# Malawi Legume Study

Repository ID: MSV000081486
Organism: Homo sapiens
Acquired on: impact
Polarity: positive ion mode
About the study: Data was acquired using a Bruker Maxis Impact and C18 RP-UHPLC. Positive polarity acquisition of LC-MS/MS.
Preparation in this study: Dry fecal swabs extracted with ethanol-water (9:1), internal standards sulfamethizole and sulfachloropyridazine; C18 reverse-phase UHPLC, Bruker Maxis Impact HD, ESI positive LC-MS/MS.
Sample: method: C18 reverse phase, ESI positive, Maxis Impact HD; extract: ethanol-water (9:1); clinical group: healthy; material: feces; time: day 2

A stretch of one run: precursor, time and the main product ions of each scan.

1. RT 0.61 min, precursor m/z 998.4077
126.0577 15
138.0572 8
138.0772 5
144.0703 4
157.0816 3
168.0664 17
186.0768 17
200.1400 4
204.0542 4
204.0877 100
205.0941 15
228.1358 3
281.0995 3
349.0903 3
349.1925 5
366.1387 16
424.7300 3
495.2101 4
556.2627 4
581.0276 3
675.0285 3
717.0277 3
785.3426 3
830.1399 4
850.0769 3
856.3008 3
906.4417 4
998.4066 3

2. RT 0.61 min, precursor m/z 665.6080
84.0434 3
126.0536 9
127.0399 7
136.0624 5
138.0552 21
139.0627 4
168.0659 5
186.0795 28
203.0846 4
204.0885 100
205.0877 8
213.1328 5
234.0542 5
252.1377 4
268.0358 4
341.9825 4
472.9218 5
525.6851 5
540.1566 4
548.5710 4
562.1879 5
582.6583 4
585.2964 5
587.5609 4
590.7490 5
598.5748 4
622.0168 10
651.1895 4

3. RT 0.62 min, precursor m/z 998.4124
84.0442 4
126.0558 15
138.0568 13
144.0640 4
168.0679 21
169.0660 3
186.0803 14
204.0884 100
205.0908 8
272.0703 3
366.1438 13
367.1297 3
400.0638 3
436.6943 3
439.9969 3
455.2088 3
513.4241 3
528.1792 3
532.2597 4
581.7721 3
581.8673 3
597.6345 3
696.7952 3
715.9048 3
718.8036 3
778.6371 3
800.3685 3
945.0679 3

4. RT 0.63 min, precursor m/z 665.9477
126.0566 20
127.0644 9
138.0566 22
144.0661 15
168.0453 5
168.0666 11
186.0781 23
200.1440 11
204.0899 100
205.0948 18
228.1365 5
234.0829 11
295.0752 6
365.3083 5
366.1415 7
377.7501 6
403.1499 5
425.3438 5
444.8461 7
446.6544 5
455.2268 8
515.8555 6
516.9922 6
517.3603 6
577.0471 5
593.6879 7
622.0172 10
622.0814 7

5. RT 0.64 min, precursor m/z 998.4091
126.0542 7
138.0565 24
139.0628 5
145.0736 3
168.0685 17
177.0633 3
186.0817 18
194.0891 4
200.1413 5
204.0874 100
205.0900 10
228.1351 11
292.0499 3
347.2043 5
348.1970 3
366.1385 14
367.1468 6
407.1725 4
425.1965 3
455.1644 5
496.1762 3
528.1826 3
550.2653 5
569.2270 4
600.9855 4
657.9778 4
713.3560 3
716.5712 3

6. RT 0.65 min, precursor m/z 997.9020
126.0547 8
127.0606 3
138.0557 19
168.0649 10
186.0798 18
187.0803 6
204.0280 4
204.0881 100
205.0935 12
228.1352 5
347.1906 5
349.1656 2
349.2019 4
366.1397 21
367.1451 5
407.1685 5
432.2108 3
493.3261 3
550.2714 3
620.2670 3
631.9952 3
695.7919 3
732.2684 3
779.5258 4
865.1448 3
897.3519 3
922.2250 3
947.3636 3

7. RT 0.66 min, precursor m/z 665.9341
126.0554 29
133.9289 9
136.0589 9
138.0554 46
144.0629 12
168.0653 37
186.0785 20
187.0847 6
204.0876 100
205.0933 28
300.1572 7
310.9415 6
327.0520 7
337.1078 7
347.1931 7
352.3457 7
366.1547 7
392.0930 7
415.9691 6
511.0429 8
514.3524 7
523.1832 10
531.1593 7
542.1579 8
564.1296 6
621.8671 7
622.0328 11
662.1856 7

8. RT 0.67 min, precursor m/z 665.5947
126.0582 44
136.0624 15
138.0552 58
144.0646 33
168.0672 21
168.0898 9
177.0655 11
187.0886 11
193.0764 9
204.0896 100
205.0954 14
210.0656 10
225.9340 11
228.1480 11
265.0940 9
283.0411 9
290.1507 9
294.9016 10
320.1614 10
363.8290 10
376.2871 14
398.0333 10
420.8679 9
428.0383 12
444.0942 12
497.8047 12
597.2370 12
622.0276 12

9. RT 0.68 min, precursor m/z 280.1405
87.0252 2
102.0574 3
104.0549 18
113.1246 2
114.0594 6
116.0717 45
117.0738 8
119.0488 5
120.0496 5
122.0642 4
130.0532 3
133.0334 20
135.0963 2
136.0426 2
136.0771 100
137.0815 3
138.0884 3
150.0590 31
151.0665 3
152.0555 4
167.0867 2
182.0821 2
216.0719 4
222.1516 2
241.1216 3
261.0910 4
262.0793 10
280.1377 4

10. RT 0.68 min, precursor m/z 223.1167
76.0421 2
86.0994 2
105.9638 2
117.0706 3
119.0752 10
120.0818 9
123.0964 2
127.0524 2
131.0724 2
132.0865 2
137.1170 2
143.0732 5
144.0713 2
148.9563 2
149.0670 2
151.0025 1
157.9025 1
158.0256 2
158.0986 19
159.0995 4
163.0108 2
176.1088 100
177.1123 10
178.1147 2
182.9969 2
191.1269 2
199.9380 2
223.1165 6

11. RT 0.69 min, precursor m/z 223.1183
84.0844 1
86.0996 2
103.0505 1
111.9893 1
117.0705 3
118.0666 3
119.0747 12
120.0828 8
121.0646 1
129.0929 2
130.0649 2
131.0882 1
137.1096 3
143.0743 2
157.0852 3
158.0973 14
160.9839 1
175.0429 2
176.1090 100
177.1106 12
194.9925 1
195.9699 2
207.2136 1
208.0193 1
212.0303 2
216.9702 2
219.0231 2
223.1147 8

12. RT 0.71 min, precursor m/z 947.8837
113.0576 8
126.0540 7
138.0576 11
144.0645 14
168.0650 11
186.0730 10
186.0946 13
204.0884 100
205.0859 20
246.1525 11
402.9693 9
472.3416 8
541.6516 10
605.4600 11
617.9970 9
632.8450 10
643.9957 8
648.0021 8
700.4483 7
719.5757 10
725.1216 10
747.0023 8
776.9690 9
804.0978 7
818.2447 7
824.0416 9
858.6254 8
892.0071 11

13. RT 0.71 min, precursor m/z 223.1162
88.0253 2
104.0626 2
115.0519 2
117.0730 3
118.0666 8
119.0730 10
120.0826 4
121.0971 2
130.0614 3
131.0519 1
132.0802 3
143.0746 8
144.0788 2
149.0128 2
155.1086 2
158.0967 17
161.0515 2
175.0562 2
175.8680 1
176.1092 100
176.1758 2
176.9325 2
177.1113 17
177.9712 2
178.1090 3
188.0336 1
201.1182 2
223.1158 5

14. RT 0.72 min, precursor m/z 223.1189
87.0453 2
117.0686 3
119.0742 15
120.0852 1
130.0696 2
132.0808 4
133.0518 2
134.0933 2
135.0449 2
143.0746 3
149.0172 2
149.0674 2
152.9549 1
154.9226 2
158.0990 24
159.1034 2
163.0738 1
176.0702 3
176.1085 100
176.1653 2
177.0071 2
177.0819 3
177.1113 10
177.1530 2
178.1147 1
182.9588 1
211.9498 2
213.0849 1

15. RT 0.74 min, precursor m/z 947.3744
102.0555 6
126.0556 16
127.0618 5
138.0571 19
168.0762 9
169.0717 8
186.0780 17
186.1256 6
204.0873 100
205.0869 8
366.1464 6
389.0555 6
395.1974 8
441.4731 5
454.7462 6
470.7971 5
538.7169 6
550.9874 8
567.3687 6
604.4991 5
652.3002 6
697.5286 7
714.5835 6
790.6713 7
804.1620 7
820.5843 5
850.2314 6
902.1433 8

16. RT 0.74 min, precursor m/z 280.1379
84.0467 4
91.0550 3
104.0530 10
109.0056 3
114.0571 9
116.0717 70
119.0505 6
130.0469 4
133.0359 6
134.0612 2
136.0773 100
137.0442 2
137.0797 19
138.0834 3
140.0398 3
150.0598 45
152.0593 3
161.1338 3
168.0670 3
170.0564 3
204.0962 3
208.1079 4
220.1017 5
229.0055 3
261.1419 3
262.0666 4
262.1080 3
280.1393 11

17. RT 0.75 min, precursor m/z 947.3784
126.0576 11
138.0559 17
186.0803 32
201.0159 6
204.0874 100
205.0607 6
205.0915 13
352.4313 6
366.1364 14
367.1544 7
373.9644 7
396.2006 5
474.3021 8
509.5711 6
529.6787 7
538.0231 5
641.1841 10
655.9220 6
659.2443 8
660.9543 9
669.5934 5
692.6899 6
712.7310 7
730.9016 8
739.5589 9
740.9544 7
745.4447 8
798.3389 7

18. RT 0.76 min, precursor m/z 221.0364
99.0834 3
101.0284 5
117.0700 5
119.0708 11
120.0777 4
121.8525 3
123.0306 4
143.0746 15
147.0825 4
148.1153 4
153.0404 5
156.0718 4
158.0990 22
160.0398 4
175.0308 3
176.0475 3
176.1089 100
177.1150 9
187.0983 6
188.0022 5
188.1264 3
193.1281 4
197.0388 4
213.0413 5
216.0497 4

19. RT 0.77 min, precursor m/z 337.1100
87.0556 5
111.0748 6
113.0422 7
127.0495 6
127.0909 5
132.0483 5
140.0515 7
140.9670 6
143.0060 5
168.0063 7
188.1212 4
188.1802 6
192.1031 23
213.9853 8
228.1364 7
234.1451 4
245.8810 5
275.0500 4
277.1930 4
290.9017 5
296.9951 4
303.8985 7
310.0727 5
319.2918 6
331.2271 8
334.1472 4
337.1076 100

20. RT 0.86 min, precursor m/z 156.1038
84.9606 4
106.9930 6
109.1205 4
112.0785 9
124.0313 8
124.0500 7
125.0036 5
128.0729 4
129.0579 4
129.9312 3
132.0408 6
133.9783 7
138.0905 11
139.0930 4
156.1040 100

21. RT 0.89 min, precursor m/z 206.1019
115.0583 3
116.0578 1
117.0703 1
118.0663 13
119.0595 1
130.0631 2
131.0734 2
132.0850 4
133.0855 1
141.9833 1
142.0400 1
142.0661 2
143.0732 8
144.0823 13
145.0659 1
145.0899 1
146.0616 50
147.0626 5
148.0653 1
159.0935 8
170.0640 3
171.0644 2
177.0114 1
179.0009 1
183.0054 1
188.0726 100
189.0752 12
190.1025 2

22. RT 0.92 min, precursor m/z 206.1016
118.0670 9
119.0727 2
130.0643 2
132.0831 5
142.0679 3
143.0742 4
144.0824 8
146.0619 26
147.0647 3
159.0932 6
170.0628 5
188.0722 100
189.0750 10
206.1019 3

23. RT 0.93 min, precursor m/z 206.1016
117.0615 1
118.0668 10
130.0659 1
132.0830 4
142.0679 2
143.0751 4
144.0822 8
145.0861 1
146.0614 26
147.0641 3
159.0935 9
170.0631 4
188.0720 100
189.0763 14
206.1015 1

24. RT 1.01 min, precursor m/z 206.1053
115.0558 1
117.0561 2
118.0659 11
119.0711 2
130.0676 3
132.0828 5
142.0661 3
143.0737 4
144.0829 9
146.0613 38
147.0641 5
159.0936 9
160.0933 2
170.0582 2
187.9520 1
188.0725 100
189.0757 13
190.0800 2

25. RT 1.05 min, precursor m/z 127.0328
84.9614 100
99.0484 12
102.9730 29
120.9892 8

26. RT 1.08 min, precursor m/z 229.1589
86.0980 32
97.9904 3
111.0427 2
114.9750 1
116.0719 100
117.0736 4
120.9517 2
121.0310 2
139.0545 3
147.1266 2
156.0403 3
163.9417 1
165.0538 2
169.0910 2
186.0530 2
186.9532 4
195.1136 2
211.0319 2
229.1552 65

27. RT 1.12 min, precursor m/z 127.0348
80.0520 11
81.0338 8
84.9610 100
86.9569 11
102.9712 35
105.0413 11
110.0669 7
110.9735 12
120.9826 33

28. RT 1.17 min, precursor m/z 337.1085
121.0663 5
141.1045 5
153.1318 7
162.9949 6
182.0816 4
199.0750 4
201.0146 11
225.9493 7
228.0913 6
251.1235 6
262.9449 4
277.1543 3
295.1907 5
302.1439 4
308.9742 4
310.9209 4
314.2030 3
318.1890 10
324.9585 6
325.0122 7
326.0091 8
337.1065 100

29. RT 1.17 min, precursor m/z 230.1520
86.0481 4
86.0980 66
106.8505 5
116.0725 100
117.0714 4
121.1040 4
183.0002 5
189.0098 3
189.0376 6
193.1322 5
198.1414 5
219.0241 4
225.0323 3

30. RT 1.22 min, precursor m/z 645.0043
178.9830 63
292.3654 59
339.2212 73
357.8353 44
400.4246 66
400.7962 56
450.3438 93
470.1344 63
477.7816 49
492.7342 76
497.5090 59
515.9376 49
516.1078 56
525.8276 83
539.2196 85
540.9106 56
544.2833 85
544.8678 41
551.5253 98
562.3970 93
562.6902 39
563.1805 68
569.3192 63
570.7040 44
571.9813 100
576.8823 83
582.0723 44
631.2391 49

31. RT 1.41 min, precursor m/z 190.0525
100.9899 7
105.9630 9
139.9883 8
143.1264 7
144.0428 5
145.0504 11
148.9962 9
149.9613 9
150.0657 8
157.0447 10
162.0562 100
163.0619 11
167.9782 17
171.1107 6
184.9874 6
190.0514 76

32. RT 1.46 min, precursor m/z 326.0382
120.0906 6
160.0764 10
167.0860 7
185.1031 8
188.0562 8
189.0920 6
193.0133 7
194.9112 6
206.9810 7
212.0247 7
216.0147 6
220.0335 9
223.1138 8
233.0413 11
237.0432 11
247.1155 7
256.1147 6
260.0219 10
264.0049 7
265.0132 14
267.8995 8
280.0005 7
290.3365 7
308.0291 20
308.2033 6
310.0344 6
315.0598 13
326.0414 100

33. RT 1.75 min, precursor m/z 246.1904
84.0826 6
84.9626 7
86.0970 100
121.0621 8
125.0332 6
143.0938 8
162.9892 10
182.9962 8
188.0301 10
191.0217 12
199.1825 7
201.0189 6
205.0009 8
219.9810 8
227.1749 9
238.9253 5

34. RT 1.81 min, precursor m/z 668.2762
126.0542 14
130.0669 13
138.0543 30
171.0956 10
188.0731 15
196.0839 9
204.0863 20
205.1004 14
225.0677 14
243.0815 20
256.1187 16
285.0888 11
302.1129 32
319.1415 40
320.1435 23
408.3015 9
483.8102 9
497.0776 22
505.2127 14
509.4496 10
522.1705 12
522.2236 100
523.2230 31
535.8713 9
564.2330 16
622.0374 22
652.2675 14
668.2799 76

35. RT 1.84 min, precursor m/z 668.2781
126.0565 57
130.0680 14
144.0722 9
188.0767 18
199.0891 7
204.0900 22
205.0994 10
221.1152 9
273.1367 7
285.0905 27
301.1099 7
302.1154 46
303.1179 6
319.1414 78
320.1488 14
350.1531 11
361.1560 7
433.1443 7
522.1117 8
522.2233 90
523.1672 6
523.2173 25
524.2349 7
622.0245 14
622.0873 6
629.4194 6
651.2745 10
668.2796 100

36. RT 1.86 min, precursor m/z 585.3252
155.0816 7
171.1118 30
199.0809 6
213.1305 7
217.1191 42
238.1307 7
244.1282 6
254.1519 13
261.0323 8
274.0148 10
303.0178 6
305.0768 6
314.1726 100
315.1629 6
325.1786 7
327.1982 6
341.0924 8
343.0788 6
401.2188 7
415.2180 18
444.2513 7
460.2086 8
479.3424 9
511.1096 8
537.6284 10
567.3110 9
582.3484 7
585.3305 66

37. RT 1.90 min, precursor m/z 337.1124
102.0552 59
176.1214 46
184.0945 78
196.0254 63
222.1116 54
232.8678 51
249.0765 39
252.8508 51
254.0354 76
263.0613 54
279.1000 100
280.0219 80
286.1122 49
296.9346 56
297.7546 51
313.1961 56
323.1273 61
329.0424 100
334.0663 59
335.1392 61

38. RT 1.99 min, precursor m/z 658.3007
75.0461 7
85.0288 14
126.0549 19
138.0579 95
139.0609 22
144.0677 22
168.0661 41
169.0699 9
186.0758 14
199.1109 9
204.0855 64
205.0925 12
217.1195 26
218.1214 15
314.1754 79
315.1727 14
366.0650 19
366.0949 9
366.1407 100
397.2042 8
402.1316 10
415.2244 19
446.5395 8
562.4487 8
585.3245 51
586.3195 14
589.6772 10
658.2964 11

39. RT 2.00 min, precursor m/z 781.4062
96.0250 8
171.1146 26
187.1109 58
188.1218 14
199.1101 19
201.1266 8
204.0946 12
229.1102 10
258.1385 6
313.1923 8
326.1671 9
355.1974 28
356.2051 13
366.1384 19
367.1196 6
367.2054 15
397.2080 9
454.2421 8
474.2427 8
553.2907 16
555.3053 14
566.9868 6
567.2927 7
595.3039 15
630.6512 7
683.4229 7
735.7745 7
781.4082 100

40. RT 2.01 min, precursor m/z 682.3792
75.0477 9
126.0578 24
142.1042 11
169.0979 20
186.0711 9
266.1512 33
301.1893 17
323.0582 10
325.0509 13
377.2399 16
395.2434 13
398.2489 13
407.1549 9
421.2483 9
422.0829 10
436.3534 9
442.3484 17
467.8644 10
500.1922 24
513.6907 11
518.0649 13
547.8410 11
565.2594 10
612.3307 12
629.7520 9
639.6122 12
667.0783 10
682.3867 100

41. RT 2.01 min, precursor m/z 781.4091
141.1057 4
169.0997 8
171.1146 10
181.0996 12
187.1087 49
188.1101 8
199.1068 10
204.0896 9
217.1628 4
258.1445 7
298.1310 4
355.2000 21
356.2030 5
367.2021 7
368.1951 5
419.0927 4
466.3495 4
553.2941 18
554.3133 4
595.3305 8
596.2974 4
597.2964 4
618.5066 4
656.4533 4
699.0366 6
712.9940 5
718.4684 4
781.4070 100

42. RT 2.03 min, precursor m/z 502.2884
85.0349 9
116.0749 43
124.0804 12
140.0771 8
159.1147 53
187.1102 43
201.1265 17
202.1275 8
217.1209 53
260.0571 9
284.0832 8
284.9180 9
286.1804 32
316.1917 33
337.0912 9
359.2365 17
362.1513 8
367.6596 11
374.1266 15
387.1298 8
387.2238 100
388.2263 32
409.4858 8
418.6504 8
420.2302 13
458.6741 9
496.9709 8
502.2945 51

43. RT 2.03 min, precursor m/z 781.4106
126.0566 6
138.0589 11
169.0973 13
171.1198 15
187.1088 40
199.1133 23
204.0911 10
205.0947 8
229.1229 30
238.1602 6
285.0721 6
355.2005 25
356.2028 8
360.0865 6
367.1935 10
427.2325 8
450.1962 6
451.8856 8
466.2697 7
505.3590 6
536.5930 6
554.3028 6
595.3165 6
622.0378 6
680.7479 6
759.7139 7
763.3216 9
781.4097 100

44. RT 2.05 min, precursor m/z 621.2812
229.9209 10
243.9423 14
245.9386 15
246.9270 11
247.9344 13
248.9181 10
254.9283 20
265.9495 10
274.0940 15
274.9331 15
285.9549 10
287.9519 15
289.9431 19
290.9260 15
291.9468 11
292.1044 15
314.1737 14
329.9585 18
331.9559 23
349.9692 13
393.9694 29
413.9733 11
455.9854 13
475.9972 17
477.9872 31
540.0087 100
558.0195 18
585.3309 10

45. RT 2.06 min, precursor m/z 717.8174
91.0405 12
126.0562 10
138.0565 57
168.0653 34
169.0655 9
169.1378 6
186.0758 9
203.0938 5
204.0904 39
227.1054 6
230.1125 8
233.1267 5
261.1229 6
280.1698 8
366.1406 100
367.1445 9
368.1468 7
444.2333 6
462.2452 8
481.4505 5
525.2917 5
576.9589 5
589.2994 8
642.9883 5
682.0128 5
704.3718 17
705.3599 7
715.3757 5

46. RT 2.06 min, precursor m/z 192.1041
88.0395 6
134.0591 7
135.0480 5
139.9855 4
150.0920 12
151.0367 5
152.1084 5
159.1790 6
167.9780 16
170.9755 5
170.9990 6
175.0833 6
192.1045 100

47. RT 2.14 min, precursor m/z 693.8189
85.0289 11
138.0584 86
168.0646 49
171.1152 14
186.0831 19
204.0913 67
227.1168 10
254.1563 10
289.1512 10
364.1244 10
366.1429 42
367.1437 17
380.9814 14
384.1387 11
385.2092 100
386.2096 11
407.0601 10
477.2209 16
486.2501 12
515.2549 9
531.7612 9
534.8015 10
540.6912 11
555.3120 12
609.1312 14
613.8083 14
631.6419 12
656.3538 22

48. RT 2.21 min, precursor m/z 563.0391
83.0204 7
145.0531 8
146.9207 7
156.0130 11
157.0149 6
199.0849 7
213.0882 6
271.0293 8
274.1576 7
292.1097 7
293.0155 100
294.0126 9
295.0139 8
344.9943 6
363.0135 16
382.2213 7
393.1425 7
406.9721 7
425.3613 7
425.5077 7
428.6984 12
431.7680 6
434.5216 7
448.0654 6
449.3573 10
501.0047 7
515.1804 8
535.7012 8

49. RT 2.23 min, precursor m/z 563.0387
116.0173 2
120.0876 2
157.0143 5
186.0757 5
188.0203 3
256.1975 2
266.7764 3
271.0319 7
272.0414 4
281.0918 4
292.9695 3
293.0173 100
294.0183 19
294.9792 3
295.0141 11
295.0479 3
311.0304 7
342.1629 3
363.0117 4
363.8564 3
373.4059 3
374.8938 3
392.0047 2
397.9207 3
439.2385 3
439.7641 3
448.1478 3
481.4960 2

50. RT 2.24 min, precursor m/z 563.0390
109.0250 2
156.0116 3
201.0673 2
211.9396 3
271.0320 6
279.0182 2
291.3369 2
292.9660 5
293.0149 100
294.0190 16
295.0085 14
295.1225 2
311.0287 14
312.0283 2
314.9925 2
326.9951 3
332.0096 2
334.0449 4
363.0046 2
380.9976 2
388.2033 2
391.0186 2
476.0700 3
503.4761 2
507.7111 2
509.1841 2
513.0062 3
527.4180 2

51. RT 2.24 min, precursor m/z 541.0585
92.0475 5
118.0259 4
129.1032 3
136.0784 3
156.0134 43
168.0757 3
213.1270 4
214.1190 3
217.0864 3
226.0890 3
259.1067 3
271.0343 100
271.1578 4
272.0329 25
273.0294 5
278.9825 3
290.1228 3
293.0202 3
335.9826 3
345.0122 3
347.1109 3
353.1839 3
363.0144 3
390.1477 4
414.9647 3
466.4796 4
483.7850 3
534.2135 3
